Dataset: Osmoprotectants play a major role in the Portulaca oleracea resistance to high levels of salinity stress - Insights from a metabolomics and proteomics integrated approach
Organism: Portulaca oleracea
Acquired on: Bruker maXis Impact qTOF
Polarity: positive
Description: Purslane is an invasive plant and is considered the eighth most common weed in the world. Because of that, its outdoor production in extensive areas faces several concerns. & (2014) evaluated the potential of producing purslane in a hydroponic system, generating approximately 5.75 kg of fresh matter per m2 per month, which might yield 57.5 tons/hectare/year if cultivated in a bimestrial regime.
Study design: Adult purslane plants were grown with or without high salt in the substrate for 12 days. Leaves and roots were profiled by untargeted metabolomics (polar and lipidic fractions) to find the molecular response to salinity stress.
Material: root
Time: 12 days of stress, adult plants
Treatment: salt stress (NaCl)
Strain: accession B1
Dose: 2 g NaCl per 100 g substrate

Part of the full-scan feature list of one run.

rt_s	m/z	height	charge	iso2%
5	839.3	7.8e3	-	-
5	522.6	6.1e3	1	-
5	591.5	2.9e3	-	-
5	301.1	4.3e4	1	-
5	413.3	2.5e4	1	-
5	199.1	1.5e4	-	-
5	469.3	1.3e4	1	-
5	329.2	8.1e3	1	-
5	441.3	8.0e3	1	28
5	550.6	7.0e3	-	-
5	315.2	6.8e3	-	-
5	353.3	6.1e3	-	-
5	360.3	5.9e3	1	-
5	689.2	5.2e3	-	-
5	393.3	4.5e3	-	-
5	691.2	3.3e3	-	-
5	952.8	2.8e3	-	-
5	763.2	2.7e3	-	-
5	493.3	2.6e3	-	-
5	368.4	1.5e4	-	-
5	284.3	8.5e3	1	-
5	805.3	7.9e3	-	-
5	140.1	7.9e3	-	-
5	217.1	4.8e3	-	-
5	261.1	4.3e3	-	-
5	178.1	3.7e3	-	-
5	339.2	3.1e3	-	-
5	325.2	3.0e3	-	-
5	239.2	2.9e3	-	-
5	340.4	2.6e3	-	-
6	537.3	2.6e3	-	-
6	975.5	2.6e3	-	-
6	227.0	8.8e5	1	1
6	362.9	2.6e5	1	2
6	430.9	2.5e5	1	3
6	91.0	1.2e5	1	-
6	159.0	1.1e5	1	-
6	566.9	1.0e5	1	4
6	702.9	9.9e4	1	4
6	498.9	9.6e4	1	3
6	770.9	8.4e4	1	-
6	634.9	8.2e4	1	4
6	838.8	7.9e4	1	5
6	294.9	4.5e4	1	-
6	804.8	3.0e4	1	8
6	940.8	2.6e4	1	-
6	839.3	9.8e3	1	-
6	941.3	9.1e3	1	-
6	873.3	8.5e3	1	-
6	242.9	6.2e3	-	-
6	952.5	4.7e3	1	-
6	929.8	3.1e3	-	-
6	906.8	5.4e4	1	6
6	974.8	4.5e4	1	8
6	872.8	3.0e4	1	8
6	736.9	2.0e4	1	10
6	907.3	9.9e3	1	-
6	975.3	8.7e3	1	-
6	997.5	8.5e3	-	-
6	952.1	8.0e3	-	-
6	771.4	7.9e3	-	-
6	929.5	7.5e3	-	-
6	737.4	5.2e3	-	-
6	997.8	4.4e3	1	-
6	884.2	4.3e3	-	-
6	975.1	3.9e3	1	-
6	861.5	3.1e3	-	-
6	703.4	3.1e3	-	-
6	998.1	2.9e3	-	-
6	907.2	2.9e3	1	-
6	884.5	2.6e3	-	-
6	930.2	2.6e3	-	-
7	81.0	1.3e4	-	-
7	668.9	5.1e3	-	-
7	288.9	3.0e3	-	-
7	157.1	2.9e4	1	-
18	224.1	5.9e3	-	-
23	84.1	3.7e3	-	-
30	118.1	6.1e3	-	-
42	142.0	5.0e3	-	-
42	177.0	2.7e3	-	-
43	88.0	9.9e3	-	-
43	185.1	1.4e4	-	-
43	203.1	4.7e3	-	-
44	97.0	4.0e3	-	-
44	189.1	2.7e4	1	21
44	97.0	2.6e4	-	-
44	98.0	4.3e3	-	-
44	83.0	4.0e3	-	-
44	88.5	3.5e4	-	-
44	91.0	2.8e4	-	-
44	165.1	2.4e4	1	15
44	205.1	2.0e4	1	-
44	80.0	1.8e4	-	-
44	100.1	1.0e4	-	-
44	99.0	9.3e3	-	-
44	100.6	6.3e3	-	-
44	400.9	4.5e3	-	-
44	638.9	4.4e3	-	-
44	639.9	4.1e3	-	-
44	641.9	3.9e3	1	-
44	301.1	3.3e3	-	-
44	135.1	3.1e3	-	-
45	127.0	1.5e5	-	-
45	147.1	8.4e4	1	14
45	79.5	5.9e4	-	-
45	88.0	4.6e4	1	-
45	129.0	4.2e4	1	15
45	185.1	4.0e4	1	-
45	189.1	3.6e4	1	16
45	259.0	3.0e4	-	-
45	261.0	2.8e4	1	-
45	99.6	2.7e4	-	-
45	87.0	2.7e4	-	-
45	170.1	1.9e4	1	17
45	105.0	1.5e4	-	-
45	241.0	1.3e4	-	-
45	243.0	1.1e4	-	-
45	219.0	1.0e4	-	-
45	260.0	1.0e4	-	-
45	82.5	9.4e3	-	-
45	263.0	9.3e3	1	-
45	203.1	8.9e3	-	-
45	201.0	8.5e3	-	-
45	79.0	7.3e3	-	-
45	82.0	6.0e3	-	-
45	183.0	5.8e3	-	-
45	640.9	5.2e3	-	-
45	242.0	5.0e3	-	-
45	100.0	4.9e3	-	-
45	158.0	4.1e3	-	-
45	111.0	3.4e3	-	-
45	203.0	3.0e3	-	-
45	245.0	2.9e3	-	-
45	220.0	2.8e3	-	-
45	402.9	2.8e3	-	-
45	84.0	2.6e3	-	-
45	101.0	2.6e3	-	-
45	401.9	2.5e3	-	-
45	145.0	2.2e5	1	11
45	187.1	7.0e4	1	-
45	163.0	3.0e4	1	20
45	128.0	2.8e4	-	-
45	129.0	2.3e4	1	28
45	110.0	2.0e4	1	15
45	108.1	1.6e4	-	-
45	207.1	1.6e4	1	19
45	89.0	1.4e4	-	-
45	117.0	1.1e4	-	-
45	80.5	1.0e4	-	-
45	91.5	7.4e3	-	-
45	108.6	6.3e3	-	-
45	89.5	5.5e3	-	-
45	92.0	5.0e3	-	-
45	109.1	3.6e3	-	-
45	244.0	3.5e3	-	-
45	287.0	3.3e3	-	-
45	221.0	3.2e3	-	-
45	290.0	2.8e3	-	-
45	299.0	2.8e3	-	-
45	175.1	2.6e3	-	-
45	107.0	2.5e3	-	-
45	168.1	8.6e3	-	-
45	141.0	7.9e3	-	-
45	83.0	3.7e3	-	-
45	106.0	2.7e3	-	-
46	97.5	5.0e3	-	-
46	176.0	3.8e3	-	-
47	142.0	4.3e3	-	-
50	854.8	5.9e3	-	-
50	838.8	3.6e3	-	-
50	140.1	2.6e3	-	-
50	294.9	2.6e3	-	-
50	227.0	3.1e4	1	-
50	91.0	1.7e4	-	-
50	362.9	9.4e3	-	-
50	107.0	9.1e3	-	-
50	159.0	8.7e3	-	-
50	582.9	8.0e3	-	-
50	650.8	7.2e3	-	-
50	786.8	6.3e3	-	-
50	174.9	5.7e3	-	-
50	666.8	5.7e3	-	-
50	260.9	5.6e3	-	-
50	310.9	4.7e3	-	-
50	498.9	4.7e3	-	-
50	702.9	4.1e3	-	-
50	938.8	3.7e3	-	-
50	886.8	3.7e3	-	-
50	922.8	3.3e3	-	-
50	770.9	3.2e3	-	-
50	954.7	2.7e3	-	-
50	342.9	2.6e3	-	-
50	242.9	4.9e4	1	9
50	258.9	3.6e4	-	-
50	378.9	1.7e4	-	-
50	446.9	1.6e4	-	-
50	274.9	1.4e4	-	-
50	122.9	1.3e4	-	-
50	462.9	1.2e4	-	-
50	430.9	1.0e4	-	-
50	718.8	8.3e3	-	-
50	802.8	7.4e3	-	-
50	734.8	7.1e3	-	-
50	514.9	7.0e3	-	-
50	81.0	6.8e3	-	-
50	598.8	6.0e3	-	-
50	530.8	5.9e3	-	-
50	870.8	5.5e3	-	-
50	190.9	5.3e3	-	-
50	566.9	5.3e3	-	-
50	478.8	4.8e3	-	-
50	326.9	4.5e3	-	-
50	410.8	4.4e3	-	-
50	818.8	4.3e3	-	-
50	634.9	4.0e3	-	-
50	546.8	3.1e3	-	-
50	682.8	3.0e3	-	-
51	394.9	1.3e4	-	-
51	750.8	3.3e3	-	-
51	124.9	2.6e3	-	-
51	276.9	3.1e3	-	-
53	175.1	6.1e3	-	-
54	203.1	9.9e3	-	-
54	219.0	4.0e3	-	-
55	106.0	2.9e3	-	-
55	133.1	3.4e3	-	-
55	181.1	2.5e3	-	-
55	88.0	5.7e3	-	-
55	116.0	3.1e3	-	-
56	130.0	6.9e4	1	-
56	104.1	6.1e4	1	-
56	147.1	3.3e4	-	-
56	134.0	6.1e3	-	-
56	293.1	3.9e3	-	-
56	184.1	3.8e3	-	-
56	84.0	1.0e4	-	-
56	335.1	3.7e3	-	-
56	101.1	4.0e3	-	-
57	99.0	3.9e4	-	-
59	258.1	4.8e4	1	-
59	102.1	3.8e3	-	-
60	148.1	1.3e4	-	-
60	220.0	2.7e3	-	-
61	127.0	3.9e3	-	-
61	195.1	5.0e3	-	-
61	163.1	5.5e3	-	-
61	145.0	4.7e3	-	-
61	180.1	2.6e3	-	-
62	198.1	5.2e3	-	-
62	203.0	3.8e3	-	-
65	159.1	3.9e3	-	-
66	152.1	6.9e3	-	-
66	170.1	2.6e3	-	-
68	116.1	3.0e5	1	-
68	231.1	5.6e3	-	-
68	138.1	2.1e4	1	-
70	251.1	4.2e3	-	-
71	396.0	4.6e3	-	-
71	702.3	1.4e4	-	-
71	259.1	6.4e3	-	-
72	163.1	7.4e4	1	-
72	365.1	6.3e3	-	-
72	685.2	4.5e3	-	-
72	738.2	4.1e3	1	-
72	198.1	3.4e3	-	-
72	523.2	2.8e3	-	-
72	145.0	4.7e4	1	-
72	325.1	3.9e4	1	-
72	360.2	3.6e4	1	5
72	127.0	3.1e4	1	-
72	289.1	1.3e4	1	-
72	85.0	1.3e4	-	-
72	97.0	9.3e3	-	-
72	343.1	6.3e3	-	-
72	180.1	4.5e3	-	-
72	307.1	4.0e3	-	-
72	109.0	3.6e3	-	-
73	703.3	4.9e3	-	-
74	224.1	1.2e4	1	-
82	136.1	3.1e3	-	-
118	133.0	2.7e3	-	-
119	150.1	3.2e3	-	-
119	166.1	2.7e3	-	-
152	407.0	3.6e3	-	-
154	157.0	6.7e3	-	-
154	402.1	4.5e3	-	-
154	439.0	4.2e3	-	-
154	210.1	1.4e4	1	-
155	129.0	1.4e4	-	-
155	193.0	1.1e4	-	-
155	139.0	9.0e3	-	-
155	438.0	7.2e3	-	-
155	111.0	3.2e3	-	-
155	409.0	2.9e3	-	-
155	175.0	2.3e4	-	-
155	215.0	1.4e4	-	-
155	147.0	1.1e4	-	-
155	394.0	6.2e3	-	-
165	222.1	6.2e3	-	-
166	227.0	5.0e3	-	-
167	187.0	4.5e3	-	-
167	169.0	2.8e3	-	-
191	180.1	3.9e3	-	-
201	132.1	3.7e3	-	-
201	86.1	7.3e3	-	-
208	180.1	6.2e3	-	-
217	132.1	3.4e3	-	-
218	86.1	5.8e3	-	-
218	168.1	4.3e3	-	-
219	137.1	6.0e3	-	-
246	121.1	6.1e3	-	-
261	152.1	7.2e3	-	-
285	224.1	3.0e4	-	-
286	225.1	4.6e3	-	-
291	102.1	2.9e3	-	-
291	344.1	2.6e3	-	-
292	102.1	2.6e3	-	-
312	121.1	8.7e3	-	-
313	152.1	3.8e3	-	-
318	268.1	5.2e3	-	-
319	194.1	9.0e3	-	-
324	121.1	5.6e3	-	-
325	178.1	3.1e3	-	-
328	344.1	2.8e3	-	-
354	348.1	2.6e3	-	-
355	261.1	2.7e3	-	-
356	120.1	1.3e4	-	-
356	166.1	5.1e3	-	-
357	182.1	2.9e3	-	-
358	151.1	5.4e3	-	-
365	180.1	8.4e3	-	-
365	164.1	8.4e4	1	-
365	186.1	5.4e3	-	-
365	136.1	5.1e3	-	-
377	316.1	7.5e3	-	-
382	195.1	2.5e3	-	-
390	330.2	5.2e3	-	-
390	121.1	5.5e3	-	-
393	339.1	6.0e3	-	-
393	317.1	2.9e3	-	-
393	334.1	1.9e4	1	-
393	155.1	6.4e3	-	-
393	137.1	5.5e3	-	-
394	370.0	3.0e3	-	-
394	355.1	2.8e3	-	-
403	300.1	2.4e4	1	-
409	239.1	4.0e3	-	-
412	332.1	2.7e3	-	-
415	146.1	4.5e3	-	-
416	205.1	1.5e4	1	-
417	188.1	5.3e4	1	-
422	286.1	4.4e4	1	-
423	286.1	4.8e3	-	-
423	272.1	4.7e3	-	-
430	283.2	4.9e3	-	-
432	195.1	3.0e3	-	-
445	270.1	3.1e3	-	-
445	409.1	4.3e3	-	-
447	327.2	2.8e3	-	-
450	213.1	2.5e3	-	-
453	350.1	2.1e5	1	5
453	106.1	2.0e4	1	-
453	699.2	1.9e4	1	16
453	174.1	1.3e4	1	-
453	192.0	1.3e4	1	-
453	333.1	8.4e3	1	-
453	191.1	6.6e3	-	-
453	721.2	2.8e3	-	-
453	160.0	1.5e4	-	-
453	388.1	4.0e3	-	-
453	372.1	6.4e3	1	-
454	305.1	2.6e3	-	-
456	318.1	1.4e4	-	-
457	319.1	3.5e3	-	-
467	195.1	3.0e3	-	-
468	379.1	2.6e3	-	-
469	149.0	5.7e3	-	-
497	382.1	5.0e3	-	-
501	391.1	2.6e3	-	-
501	223.1	3.5e3	-	-
502	195.1	2.7e3	-	-
502	268.1	2.9e3	-	-
519	206.1	4.8e3	-	-
519	252.1	2.6e3	-	-
528	267.1	4.2e3	-	-
536	219.1	7.3e3	-	-
536	237.1	5.5e3	-	-
544	312.1	6.3e3	1	-
553	323.1	3.9e3	-	-
671	418.2	5.2e3	-	-
684	173.2	3.1e3	-	-
696	226.2	1.4e4	1	-
704	84.1	9.4e3	-	-
725	203.0	2.6e3	-	-
748	186.0	2.8e3	-	-
751	142.0	2.9e3	-	-
752	343.3	2.7e3	-	-
754	118.1	1.0e4	1	-
754	194.1	2.8e3	-	-
